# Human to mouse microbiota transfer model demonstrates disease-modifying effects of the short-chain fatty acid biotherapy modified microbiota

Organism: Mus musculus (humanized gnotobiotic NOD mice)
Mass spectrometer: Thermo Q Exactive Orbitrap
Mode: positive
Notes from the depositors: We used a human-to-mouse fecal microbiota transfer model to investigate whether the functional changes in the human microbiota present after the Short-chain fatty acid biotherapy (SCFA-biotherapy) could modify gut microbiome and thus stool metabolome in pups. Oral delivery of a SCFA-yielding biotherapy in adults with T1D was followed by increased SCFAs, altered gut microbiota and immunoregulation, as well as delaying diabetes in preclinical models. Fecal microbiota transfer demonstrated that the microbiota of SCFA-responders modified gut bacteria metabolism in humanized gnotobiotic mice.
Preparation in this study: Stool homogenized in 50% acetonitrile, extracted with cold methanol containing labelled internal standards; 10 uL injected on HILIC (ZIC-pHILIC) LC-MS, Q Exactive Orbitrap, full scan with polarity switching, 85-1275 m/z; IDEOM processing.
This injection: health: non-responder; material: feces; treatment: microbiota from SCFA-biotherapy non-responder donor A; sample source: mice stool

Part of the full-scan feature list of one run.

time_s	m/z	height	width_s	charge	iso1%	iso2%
589	214.119	1.5e6	39	-	-	-
589	293.123	1.1e6	11	-	-	-
590	292.140	4.5e6	74	-	-	-
590	414.139	2.1e6	19	-	-	-
590	168.077	1.4e6	15	-	-	-
590	388.161	1.0e6	10	-	-	-
591	148.061	1.8e6	17	-	-	-
591	363.156	1.4e6	24	-	-	-
591	209.093	1.3e6	44	-	-	-
591	215.140	1.2e6	21	-	-	-
591	322.150	1.1e6	23	-	-	-
591	118.065	1.1e6	13	-	-	-
591	149.081	9.4e5	10	-	-	-
592	154.087	3.8e6	14	-	-	-
592	305.171	2.9e6	17	-	-	-
592	113.035	1.7e6	14	-	-	-
592	362.144	1.4e6	135	-	-	-
592	248.150	1.3e6	37	-	-	-
592	206.139	1.2e6	22	-	-	-
592	166.108	1.2e6	16	-	-	-
593	392.182	2.6e6	18	-	-	-
593	307.141	1.3e6	21	-	-	-
593	410.157	1.3e6	22	-	-	-
593	299.160	1.2e6	110	-	-	-
593	245.077	1.1e6	14	-	-	-
594	164.075	2.2e6	12	-	-	-
594	131.049	1.2e6	9	-	-	-
594	103.054	1.2e6	14	-	-	-
594	415.172	1.1e6	37	-	-	-
594	414.163	1.0e6	47	-	-	-
594	166.063	1.0e6	6	-	-	-
594	276.108	3.3e6	55	-	-	-
594	309.107	2.7e6	28	-	-	-
594	171.066	1.5e6	33	-	-	-
594	421.307	1.3e6	29	-	-	-
594	149.060	1.0e6	18	-	-	-
595	129.105	3.9e6	14	-	-	-
595	208.083	2.4e6	26	-	-	-
595	209.129	1.3e6	27	-	-	-
595	397.162	1.2e6	32	-	-	-
595	401.202	1.1e6	26	-	-	-
595	295.159	1.1e6	34	-	-	-
596	368.134	2.9e6	14	-	-	-
596	309.181	2.5e6	16	-	-	-
596	237.160	2.4e6	24	-	-	-
596	243.108	1.2e6	35	-	-	-
596	383.182	1.1e6	61	-	-	-
596	389.240	1.0e6	28	-	-	-
596	305.151	1.0e6	30	-	-	-
597	316.101	1.1e6	39	-	-	-
598	410.131	2.9e6	16	1	33	-
598	294.120	2.9e6	40	-	-	-
598	167.082	2.1e6	12	-	-	-
598	126.066	1.9e6	13	-	-	-
598	211.134	9.8e5	9	-	-	-
599	541.339	3.1e6	45	-	-	-
599	257.151	1.5e6	15	-	-	-
599	329.134	1.5e6	19	-	-	-
599	247.155	1.3e6	10	-	-	-
599	211.071	1.1e6	12	-	-	-
599	210.099	1.0e6	32	-	-	-
599	302.157	9.8e5	18	-	-	-
600	207.080	2.9e6	14	-	-	-
600	201.096	2.2e6	19	-	-	-
600	270.110	1.6e6	33	-	-	-
600	321.145	1.3e6	25	-	-	-
601	381.166	2.0e6	42	-	-	-
601	189.075	9.8e5	19	-	-	-
601	367.149	9.5e5	5	-	-	-
602	206.067	2.5e6	15	-	-	-
602	148.112	2.4e6	15	-	-	-
602	565.156	2.1e6	22	-	-	-
602	198.113	1.7e6	25	-	-	-
602	229.144	1.5e6	13	-	-	-
603	209.012	3.8e6	15	-	-	-
603	190.098	2.8e6	15	-	-	-
603	406.150	2.6e6	17	-	-	-
603	219.114	2.3e6	11	-	-	-
603	239.140	2.1e6	23	-	-	-
603	229.069	2.0e6	66	-	-	-
603	332.170	1.7e6	16	-	-	-
603	199.108	1.2e6	29	-	-	-
603	328.156	1.0e6	22	-	-	-
604	426.224	2.4e6	24	-	-	-
604	193.098	1.4e6	21	-	-	-
604	230.994	1.2e6	14	-	-	-
604	266.175	1.1e6	34	-	-	-
604	293.113	9.5e5	7	-	-	-
604	137.027	2.3e6	35	-	-	-
604	335.096	1.7e6	16	-	-	-
605	217.091	1.4e6	18	-	-	-
606	318.118	1.1e6	110	-	-	-
607	224.114	4.2e6	22	-	-	-
607	208.061	1.1e6	28	-	-	-
607	423.181	1.1e6	5	-	-	-
607	318.154	9.7e5	12	-	-	-
608	337.139	4.2e6	35	-	-	-
608	304.165	3.5e6	19	-	-	-
608	358.164	2.4e6	37	-	-	-
608	330.154	1.7e6	24	-	-	-
609	260.149	3.9e6	21	-	-	-
609	278.089	1.6e6	20	-	-	-
609	279.171	1.3e6	38	-	-	-
609	285.145	1.3e6	92	-	-	-
609	242.124	1.0e6	16	-	-	-
610	282.097	2.9e6	19	-	-	-
610	200.129	2.8e6	17	-	-	-
610	195.088	2.1e6	15	-	-	-
610	542.343	1.2e6	40	-	-	-
610	356.075	1.1e6	21	-	-	-
610	191.111	1.0e6	46	-	-	-
610	355.187	1.0e6	25	-	-	-
611	243.087	4.1e6	38	-	-	-
611	160.061	2.8e6	14	-	-	-
611	243.098	2.2e6	31	-	-	-
611	142.050	1.2e6	29	-	-	-
611	263.102	1.1e6	46	-	-	-
611	205.071	1.0e6	17	-	-	-
611	272.149	9.7e5	12	-	-	-
612	306.155	2.3e6	25	-	-	-
612	364.138	1.2e6	11	-	-	-
613	198.088	3.1e6	26	-	-	-
613	159.028	2.2e6	13	-	-	-
613	268.081	1.8e6	38	-	-	-
613	219.097	1.2e6	60	-	-	-
613	307.128	9.9e5	24	-	-	-
614	114.066	3.7e6	15	-	-	-
614	199.072	1.0e6	29	-	-	-
614	250.081	2.1e6	15	-	-	-
614	284.137	1.9e6	14	-	-	-
615	247.080	2.6e6	17	-	-	-
615	352.139	1.3e6	15	-	-	-
615	350.182	1.1e6	25	-	-	-
616	218.093	4.7e6	25	-	-	-
616	283.129	2.8e6	47	-	-	-
616	455.189	2.3e6	9	-	-	-
616	226.119	2.0e6	17	-	-	-
616	151.097	1.7e6	15	-	-	-
616	454.194	1.0e6	8	-	-	-
617	277.140	1.4e6	21	-	-	-
617	286.141	1.4e6	15	-	-	-
617	172.061	1.1e6	48	-	-	-
618	222.088	3.7e6	32	-	-	-
618	192.124	2.3e6	22	-	-	-
618	238.094	1.8e6	26	-	-	-
618	280.104	1.1e6	44	-	-	-
618	181.098	1.1e6	18	-	-	-
619	223.072	4.4e6	16	-	-	-
619	173.080	1.6e6	20	-	-	-
619	202.054	1.1e6	14	-	-	-
619	316.152	9.9e5	5	-	-	-
620	239.114	4.0e6	17	-	-	-
620	115.087	4.0e6	12	-	-	-
620	178.062	3.3e6	16	-	-	-
620	274.093	3.3e6	42	-	-	-
620	264.087	1.3e6	31	-	-	-
620	208.072	1.1e6	15	-	-	-
620	268.155	1.1e6	19	-	-	-
620	159.065	1.1e6	31	-	-	-
620	206.045	1.1e6	8	-	-	-
620	364.159	9.5e5	22	-	-	-
620	329.131	9.5e5	5	-	-	-
621	328.125	2.5e6	11	-	-	-
621	132.113	1.7e6	9	-	-	-
621	266.187	1.1e6	29	-	-	-
621	175.079	9.8e5	18	-	-	-
622	218.049	1.5e6	27	-	-	-
622	133.086	1.1e6	12	-	-	-
622	291.120	1.1e6	38	-	-	-
623	196.004	1.8e6	15	-	-	-
623	167.599	1.4e6	12	-	-	-
624	309.145	3.3e6	23	1	30	-
624	323.124	3.0e6	20	-	-	-
624	212.104	2.5e6	14	-	-	-
624	321.106	2.3e6	22	-	-	-
624	232.130	2.0e6	47	-	-	-
624	141.085	2.0e6	7	-	-	-
624	155.045	1.7e6	13	-	-	-
624	447.217	1.6e6	16	-	-	-
624	329.147	1.6e6	23	-	-	-
624	138.019	1.2e6	14	-	-	-
624	141.051	1.0e6	8	-	-	-
624	305.117	1.7e6	11	-	-	-
624	344.146	1.6e6	27	-	-	-
624	169.061	1.3e6	12	-	-	-
624	180.066	1.3e6	18	-	-	-
624	298.149	1.3e6	42	-	-	-
624	209.129	1.2e6	17	-	-	-
624	417.245	9.7e5	8	-	-	-
625	398.144	3.1e6	35	-	-	-
625	294.096	2.8e6	30	-	-	-
625	132.066	1.7e6	23	-	-	-
625	291.156	1.4e6	64	-	-	-
625	307.166	1.2e6	28	-	-	-
626	201.076	1.2e6	79	-	-	-
627	486.304	1.2e6	20	-	-	-
627	132.092	1.1e6	5	-	-	-
627	358.112	1.1e6	45	-	-	-
627	423.180	9.4e5	7	-	-	-
628	132.113	2.1e6	6	-	-	-
629	130.050	4.1e6	28	-	-	-
630	188.103	5.0e6	26	-	-	-
630	221.093	2.0e6	41	-	-	-
630	467.251	1.6e6	15	-	-	-
630	189.124	1.5e6	23	-	-	-
630	326.183	1.2e6	15	-	-	-
630	173.092	1.1e6	21	-	-	-
630	421.162	1.1e6	8	-	-	-
631	260.161	4.8e6	15	1	13	-
631	322.140	4.7e6	23	-	-	-
631	210.088	4.4e6	26	-	-	-
631	341.171	2.7e6	17	-	-	-
631	410.203	2.3e6	9	-	-	-
631	92.110	1.9e6	15	-	-	-
631	179.082	1.3e6	20	-	-	-
631	334.149	1.2e6	25	-	-	-
631	141.088	1.1e6	5	-	-	-
631	250.072	1.0e6	13	-	-	-
631	306.182	9.7e5	26	-	-	-
631	440.213	9.5e5	9	-	-	-
632	251.103	4.9e6	61	-	-	-
632	223.108	1.6e6	33	-	-	-
632	307.090	1.3e6	6	-	-	-
632	275.125	1.2e6	15	-	-	-
633	280.118	2.4e6	15	-	-	-
633	335.181	2.1e6	17	-	-	-
633	152.071	1.5e6	20	-	-	-
633	456.208	1.4e6	14	-	-	-
633	388.148	1.1e6	8	-	-	-
633	215.139	1.0e6	16	-	-	-
633	199.108	9.6e5	16	-	-	-
634	370.162	3.8e6	20	-	-	-
634	162.113	3.6e6	25	-	-	-
634	303.155	2.4e6	15	-	-	-
634	243.656	2.2e6	19	-	-	-
634	197.093	2.0e6	27	-	-	-
634	241.155	1.2e6	61	-	-	-
634	323.161	1.0e6	34	-	-	-
634	236.103	4.0e6	15	-	-	-
634	347.095	3.2e6	20	-	-	-
634	370.207	2.6e6	21	-	-	-
634	326.145	2.2e6	69	-	-	-
634	345.250	1.5e6	19	-	-	-
634	141.051	1.4e6	6	-	-	-
634	132.092	1.4e6	6	-	-	-
634	312.144	1.1e6	67	-	-	-
635	420.162	1.7e6	19	-	-	-
636	228.051	4.9e6	15	-	-	-
636	348.178	3.1e6	23	-	-	-
636	142.063	2.1e6	25	-	-	-
636	267.096	1.9e6	19	-	-	-
636	359.158	1.3e6	27	-	-	-
636	248.150	1.3e6	16	-	-	-
636	245.150	1.1e6	22	-	-	-
636	386.144	1.1e6	80	-	-	-
636	293.113	1.0e6	14	-	-	-
636	238.129	9.6e5	13	-	-	-
637	187.080	4.5e6	20	-	-	-
637	169.069	2.0e6	15	-	-	-
637	206.082	1.2e6	14	-	-	-
637	369.132	1.1e6	7	-	-	-
637	163.048	1.0e6	8	-	-	-
638	324.130	4.3e6	20	-	-	-
638	245.113	3.9e6	25	-	-	-
638	146.081	2.7e6	19	-	-	-
638	129.055	1.8e6	57	-	-	-
638	291.134	1.5e6	30	-	-	-
638	194.068	1.3e6	9	-	-	-
638	400.158	1.3e6	12	-	-	-
638	397.161	1.1e6	15	-	-	-
638	164.071	1.0e6	15	-	-	-
638	424.183	9.9e5	35	-	-	-
638	227.113	9.6e5	19	-	-	-
639	250.129	3.3e6	22	-	-	-
639	146.072	2.7e6	27	-	-	-
639	141.078	2.5e6	6	-	-	-
639	211.118	2.5e6	12	-	-	-
639	206.066	2.3e6	15	-	-	-
639	156.077	1.5e6	21	-	-	-
639	354.207	1.1e6	13	-	-	-
639	316.138	1.1e6	6	-	-	-
639	297.109	1.0e6	11	-	-	-
640	213.078	3.7e6	18	1	17	-
640	286.142	1.5e6	26	-	-	-
640	242.139	1.2e6	35	-	-	-
641	231.098	1.8e6	17	-	-	-
641	328.102	1.2e6	42	-	-	-
641	342.118	1.2e6	58	-	-	-
642	233.101	2.8e6	12	-	-	-
642	308.135	2.7e6	29	-	-	-
642	246.145	2.6e6	18	-	-	-
642	217.098	2.1e6	17	-	-	-
642	316.152	1.8e6	19	-	-	-
642	175.108	1.4e6	29	-	-	-
642	225.123	1.3e6	50	-	-	-
642	220.083	1.2e6	40	-	-	-
642	408.167	1.1e6	15	-	-	-
643	392.155	3.8e6	35	-	-	-
643	355.223	2.3e6	19	-	-	-
643	331.150	2.0e6	20	-	-	-
643	280.093	1.5e6	16	-	-	-
643	141.114	1.2e6	93	-	-	-
643	192.066	1.2e6	11	-	-	-
643	350.161	1.2e6	8	-	-	-
643	365.156	1.0e6	31	-	-	-
644	243.134	1.8e6	17	-	-	-
644	262.099	1.6e6	15	-	-	-
644	263.132	1.5e6	28	-	-	-
644	354.118	1.3e6	68	-	-	-
644	179.107	9.8e5	35	-	-	-
644	300.120	4.2e6	21	-	-	-
644	314.159	3.7e6	76	-	-	-
644	232.082	1.3e6	78	-	-	-
644	431.214	1.2e6	30	-	-	-
645	186.113	4.9e6	15	-	-	-
645	159.077	4.2e6	27	-	-	-
645	222.134	2.8e6	15	-	-	-
645	194.103	1.8e6	15	-	-	-
645	337.140	1.6e6	27	-	-	-
645	353.134	1.5e6	32	-	-	-
645	341.184	1.4e6	15	-	-	-
645	116.049	1.2e6	14	-	-	-
646	214.071	2.7e6	31	-	-	-
646	329.134	2.6e6	16	-	-	-
646	147.065	2.5e6	64	-	-	-
646	373.160	2.2e6	31	-	-	-
646	196.061	2.2e6	57	-	-	-
646	144.045	2.0e6	9	-	-	-
646	134.060	1.9e6	15	-	-	-
646	211.070	1.2e6	21	-	-	-
646	255.086	1.0e6	25	-	-	-
647	220.108	4.2e6	16	1	21	-
647	368.133	3.0e6	15	-	-	-
647	298.149	2.2e6	12	-	-	-
647	217.108	2.0e6	38	-	-	-
647	333.133	1.9e6	17	-	-	-
647	126.066	1.4e6	16	-	-	-
647	383.182	1.4e6	32	-	-	-
647	188.129	1.3e6	41	-	-	-
647	452.177	1.2e6	37	-	-	-
647	207.981	1.2e6	13	-	-	-
647	233.113	1.2e6	16	-	-	-
647	351.156	9.8e5	24	-	-	-
647	228.123	9.5e5	14	-	-	-
648	187.058	3.0e6	23	-	-	-
648	498.123	2.8e6	10	-	-	-
648	508.144	1.8e6	21	-	-	-
648	201.088	1.7e6	71	-	-	-
648	148.039	1.6e6	12	-	-	-
648	222.113	1.3e6	26	-	-	-
648	317.134	1.1e6	36	-	-	-
648	303.105	1.1e6	10	-	-	-
648	244.092	9.7e5	43	-	-	-
649	167.082	4.8e6	13	-	-	-
649	252.025	4.3e6	16	-	-	-
649	234.087	2.4e6	8	-	-	-
649	324.111	2.2e6	19	-	-	-
649	246.017	1.6e6	15	-	-	-
649	252.160	1.3e6	13	-	-	-
649	415.114	1.3e6	11	-	-	-
649	165.076	1.3e6	27	-	-	-
649	206.139	1.2e6	35	-	-	-
649	421.160	1.2e6	31	-	-	-
649	401.167	1.1e6	15	-	-	-
649	332.183	1.1e6	10	-	-	-
649	292.073	1.1e6	14	-	-	-
650	244.129	3.3e6	24	-	-	-
650	271.081	2.7e6	22	-	-	-
650	349.152	1.6e6	5	-	-	-
650	298.091	1.3e6	31	-	-	-
650	409.171	1.2e6	40	-	-	-
650	276.196	1.1e6	15	-	-	-
650	333.166	1.0e6	8	-	-	-
651	265.119	3.2e6	13	-	-	-
651	191.054	2.8e6	15	-	-	-
651	361.169	2.5e6	18	-	-	-
651	175.079	2.4e6	14	-	-	-
652	288.144	3.8e6	19	-	-	-
652	227.128	3.0e6	17	-	-	-
652	208.087	1.8e6	10	-	-	-
652	200.103	1.4e6	19	-	-	-
652	336.193	1.2e6	7	-	-	-
652	338.123	1.1e6	13	-	-	-
653	214.119	1.9e6	20	-	-	-
653	184.072	1.5e6	14	-	-	-
653	302.093	1.4e6	28	-	-	-
653	350.182	1.4e6	15	-	-	-
653	138.044	1.1e6	12	-	-	-
654	217.119	4.8e6	20	-	-	-
654	244.155	1.6e6	21	-	-	-
654	114.055	1.4e6	43	-	-	-
654	308.124	1.4e6	8	-	-	-
654	253.070	1.1e6	18	-	-	-
654	370.162	1.1e6	15	-	-	-
654	208.098	2.8e6	19	-	-	-
654	184.109	2.1e6	13	-	-	-
654	225.098	1.8e6	16	-	-	-
654	431.177	1.2e6	9	-	-	-
654	208.029	1.1e6	6	-	-	-
654	356.148	1.1e6	7	-	-	-
